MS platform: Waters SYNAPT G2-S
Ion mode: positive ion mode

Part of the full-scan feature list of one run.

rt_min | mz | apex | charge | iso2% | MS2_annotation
10.86 | 240.2316 | 1.2e4 | 1 | - |
10.86 | 273.1071 | 8.4e3 | - | - |
10.86 | 184.0730 | 6.1e3 | - | - |
10.86 | 291.1180 | 5.7e3 | - | - |
10.86 | 268.2627 | 5.3e3 | 1 | - |
10.86 | 247.0931 | 5.2e3 | - | - |
10.86 | 225.0868 | 4.9e3 | - | - |
10.86 | 238.1178 | 4.4e3 | - | - |
10.86 | 310.2000 | 4.0e3 | 1 | - |
10.86 | 309.1281 | 3.5e3 | - | - |
10.86 | 297.1435 | 3.4e3 | - | - |
10.86 | 208.0602 | 2.8e3 | - | - |
10.86 | 343.2945 | 2.4e3 | - | - |
10.86 | 156.0763 | 2.1e3 | - | - |
10.86 | 234.0963 | 2.1e3 | - | - |
10.86 | 612.1796 | 1.7e3 | - | - |
10.86 | 216.0856 | 1.7e3 | - | - |
10.86 | 220.1091 | 1.5e3 | - | - |
10.86 | 294.2045 | 1.4e3 | - | - |
10.94 | 292.1015 | 8.2e3 | - | - |
10.94 | 130.0498 | 5.3e3 | - | - |
10.94 | 318.1280 | 4.4e3 | 1 | - |
10.94 | 247.0474 | 3.1e3 | - | - |
10.94 | 296.2939 | 2.2e3 | - | - |
10.94 | 250.1276 | 1.8e3 | - | - |
10.94 | 342.1384 | 1.6e3 | - | - |
10.94 | 371.3252 | 1.5e3 | - | - |
10.94 | 149.0706 | 1.4e3 | - | - |
11.00 | 226.1797 | 5.6e3 | - | - |
11.00 | 209.1532 | 4.6e3 | - | - |
11.00 | 144.1382 | 3.8e3 | - | - |
11.00 | 166.1071 | 2.3e3 | - | - |
11.00 | 141.1385 | 1.8e3 | - | - |
11.00 | 722.5102 | 1.7e3 | 1 | - |
11.00 | 324.3250 | 1.7e3 | - | - |
11.00 | 519.8116 | 1.4e3 | - | - |
11.08 | 189.1596 | 1.0e5 | 1 | 1 |
11.08 | 348.0690 | 1.0e5 | 1 | - |
11.08 | 136.0616 | 4.2e4 | 1 | - | C5H6N5+
11.08 | 261.1437 | 3.9e4 | - | - | C11H21N2O5+
11.08 | 550.1243 | 2.1e4 | 1 | - |
11.08 | 381.0780 | 3.7e3 | - | - |
11.08 | 437.2586 | 3.1e3 | 2 | - |
11.08 | 512.7686 | 2.5e3 | - | - |
11.08 | 310.1480 | 2.0e3 | - | - |
11.14 | 363.0876 | 3.7e4 | - | - |
11.14 | 146.0636 | 1.4e4 | - | - |
11.14 | 425.2042 | 3.0e3 | 3 | - |
11.14 | 506.2796 | 1.4e3 | 2 | - |
11.20 | 703.1667 | 3.3e3 | - | - |
11.20 | 687.1975 | 3.0e3 | 1 | - |
11.20 | 445.2555 | 1.6e3 | - | - |
11.28 | 175.1440 | 4.3e3 | - | - |
11.34 | 380.0938 | 4.9e4 | 1 | 9 |
11.34 | 364.1200 | 1.1e4 | - | - |
11.34 | 792.6917 | 2.0e3 | - | - |
11.34 | 423.0881 | 1.9e3 | - | - |
11.34 | 483.1085 | 1.6e3 | - | - |
11.43 | 252.1654 | 2.7e3 | - | - |
11.43 | 266.1221 | 1.4e3 | - | - |
11.57 | 242.6411 | 5.0e4 | 2 | - |
11.57 | 185.1281 | 7.0e3 | 2 | - |
11.57 | 137.0455 | 5.3e3 | - | - |
11.57 | 234.1283 | 4.5e3 | 2 | - |
11.57 | 351.2376 | 4.1e3 | 1 | - |
11.57 | 233.6359 | 2.5e3 | - | - |
11.57 | 153.6121 | 2.3e3 | - | - |
11.57 | 356.1896 | 2.2e3 | - | - |
11.57 | 334.2108 | 2.1e3 | - | - |
11.63 | 484.2741 | 8.4e4 | 1 | 4 |
11.63 | 240.1701 | 3.3e3 | - | - |
11.63 | 306.2162 | 3.0e3 | - | - |
11.63 | 772.3818 | 2.5e3 | - | - |
11.63 | 399.1860 | 2.2e3 | - | - |
11.63 | 134.0446 | 1.9e3 | - | - |
11.63 | 696.1491 | 1.9e3 | - | - |
11.63 | 444.7524 | 1.6e3 | - | - |
11.63 | 381.2492 | 1.6e3 | - | - |
11.63 | 176.1224 | 1.5e3 | - | - |
11.69 | 130.0861 | 6.1e4 | 1 | - |
11.69 | 339.1065 | 7.2e3 | 1 | - |
11.69 | 246.1806 | 5.7e3 | - | - |
11.69 | 323.1331 | 4.1e3 | - | - |
11.69 | 635.3374 | 2.3e3 | 2 | - |
11.69 | 243.6437 | 2.3e3 | - | - |
11.69 | 280.0341 | 1.8e3 | - | - |
11.69 | 225.1242 | 1.8e3 | - | - |
11.69 | 646.8174 | 1.8e3 | - | - |
11.69 | 375.0969 | 1.6e3 | - | - |
11.69 | 264.0600 | 1.6e3 | - | - |
11.69 | 557.2989 | 1.5e3 | - | - |
11.69 | 706.1839 | 1.4e3 | - | - |
11.77 | 301.1511 | 3.1e4 | 1 | - |
11.77 | 104.1069 | 7.9e3 | - | - |
11.77 | 258.1799 | 3.4e3 | - | - |
11.77 | 356.0834 | 2.9e3 | - | - |
11.77 | 277.1382 | 1.8e3 | - | - |
11.77 | 347.1195 | 1.5e3 | - | - |
11.77 | 767.0612 | 1.4e3 | 3 | - |
11.83 | 276.1908 | 6.0e3 | - | - |
11.83 | 290.2063 | 5.1e3 | - | - |
11.83 | 147.1127 | 3.4e3 | - | - |
11.83 | 128.0705 | 3.3e3 | - | - |
11.83 | 772.7132 | 2.5e3 | - | - |
11.83 | 241.1539 | 2.5e3 | - | - |
11.83 | 696.3497 | 2.3e3 | - | - |
11.83 | 831.4179 | 2.2e3 | - | - |
11.83 | 595.3154 | 1.8e3 | - | - |
11.83 | 497.3155 | 1.8e3 | - | - |
11.83 | 282.1543 | 1.7e3 | - | - |
11.83 | 759.7297 | 1.7e3 | 3 | - |
11.83 | 687.3775 | 1.4e3 | - | - |
11.92 | 664.1682 | 1.8e4 | - | - |
11.92 | 503.3160 | 1.2e4 | 1 | - |
11.92 | 536.3080 | 4.2e3 | 2 | - |
11.92 | 139.0863 | 3.2e3 | - | - |
11.92 | 157.0971 | 3.1e3 | - | - |
11.92 | 658.3409 | 1.8e3 | 3 | - |
11.92 | 156.1129 | 1.8e3 | - | - |
11.92 | 779.7075 | 1.5e3 | - | - |
11.92 | 647.3161 | 1.5e3 | - | - |
11.92 | 822.3892 | 1.4e3 | - | - |
11.98 | 309.1650 | 4.6e3 | - | - |
11.98 | 416.2171 | 4.1e3 | 2 | - |
11.98 | 190.0971 | 3.4e3 | - | - |
11.98 | 658.0156 | 3.2e3 | 3 | - |
11.98 | 300.1179 | 2.7e3 | - | - |
11.98 | 185.1288 | 2.2e3 | - | - |
11.98 | 471.2153 | 2.0e3 | - | - |
11.98 | 344.1803 | 2.0e3 | - | - |
11.98 | 295.1493 | 2.0e3 | - | - |
11.98 | 814.6009 | 1.7e3 | - | - |
11.98 | 403.2650 | 1.7e3 | - | - |
11.98 | 773.0512 | 1.7e3 | - | - |
11.98 | 823.4164 | 1.4e3 | - | - |
11.98 | 273.1433 | 1.4e3 | - | - |
12.06 | 831.4267 | 5.2e3 | 1 | - |
12.06 | 359.2638 | 3.7e3 | - | - |
12.06 | 291.1540 | 2.3e3 | - | - |
12.06 | 693.8799 | 1.8e3 | 2 | - |
12.06 | 461.2695 | 1.6e3 | - | - |
12.12 | 312.1643 | 3.8e3 | - | - |
12.12 | 589.7885 | 2.7e3 | 2 | - |
12.12 | 646.3147 | 2.6e3 | - | - |
12.12 | 282.1077 | 2.4e3 | - | - |
12.12 | 785.3875 | 1.8e3 | - | - |
12.12 | 625.7503 | 1.7e3 | - | - |
12.12 | 839.4376 | 1.7e3 | - | - |
12.12 | 760.3971 | 1.6e3 | - | - |
12.18 | 304.1607 | 8.9e3 | - | - |
12.18 | 625.3475 | 3.1e3 | - | - |
12.18 | 631.3573 | 2.8e3 | - | - |
12.18 | 781.6901 | 1.7e3 | - | - |
12.18 | 652.3408 | 1.6e3 | - | - |
12.18 | 780.0387 | 1.5e3 | - | - |
12.27 | 428.0347 | 1.1e4 | - | - |
12.27 | 559.8076 | 4.3e3 | 2 | - |
12.27 | 508.0001 | 3.4e3 | - | - |
12.27 | 810.4465 | 2.8e3 | 2 | - |
12.27 | 352.2219 | 2.7e3 | - | - |
12.27 | 781.4371 | 2.6e3 | - | - |
12.27 | 829.4238 | 2.0e3 | - | - |
12.27 | 504.1868 | 1.5e3 | - | - |
12.33 | 543.1299 | 1.5e5 | 1 | 10 |
12.33 | 664.7820 | 1.2e5 | 2 | - |
12.33 | 527.1559 | 3.3e4 | 1 | - |
12.33 | 206.1514 | 2.4e4 | 2 | - |
12.33 | 542.1451 | 1.8e4 | - | - |
12.33 | 683.7599 | 1.4e4 | 2 | - |
12.33 | 635.7669 | 1.2e4 | 2 | - |
12.33 | 675.7722 | 9.4e3 | 2 | - |
12.33 | 144.1019 | 6.6e3 | - | - |
12.33 | 526.1716 | 3.7e3 | - | - |
12.33 | 773.3824 | 3.0e3 | - | - |
12.33 | 444.7281 | 2.9e3 | 2 | - |
12.33 | 830.4254 | 2.3e3 | - | - |
12.33 | 411.2938 | 1.7e3 | - | - |
12.33 | 296.1689 | 1.5e3 | - | - |
12.33 | 654.7451 | 1.4e3 | - | - |
12.41 | 596.7900 | 4.2e3 | 2 | - |
12.41 | 817.4124 | 2.1e3 | - | - |
12.47 | 613.1565 | 2.1e5 | 1 | - |
12.47 | 651.1122 | 8.9e4 | - | - |
12.47 | 484.1148 | 3.4e4 | - | - |
12.47 | 635.1383 | 2.9e4 | - | - |
12.47 | 355.0717 | 1.9e4 | - | - |
12.47 | 130.0497 | 1.1e4 | - | - |
12.47 | 775.2078 | 1.1e4 | - | - |
12.47 | 550.1246 | 5.8e3 | - | - |
12.47 | 813.1663 | 4.1e3 | 1 | 45 |
12.47 | 379.1026 | 3.7e3 | - | - |
12.47 | 303.2021 | 3.7e3 | - | - |
12.47 | 129.1019 | 3.0e3 | - | - |
12.47 | 828.0883 | 2.4e3 | - | - |
12.47 | 830.2895 | 1.9e3 | - | - |
12.47 | 814.2279 | 1.8e3 | - | - |
12.47 | 753.8141 | 1.6e3 | 2 | - |
12.47 | 804.4084 | 1.5e3 | - | - |
12.55 | 251.1133 | 3.5e4 | 1 | - |
12.55 | 310.1864 | 3.0e4 | 1 | - |
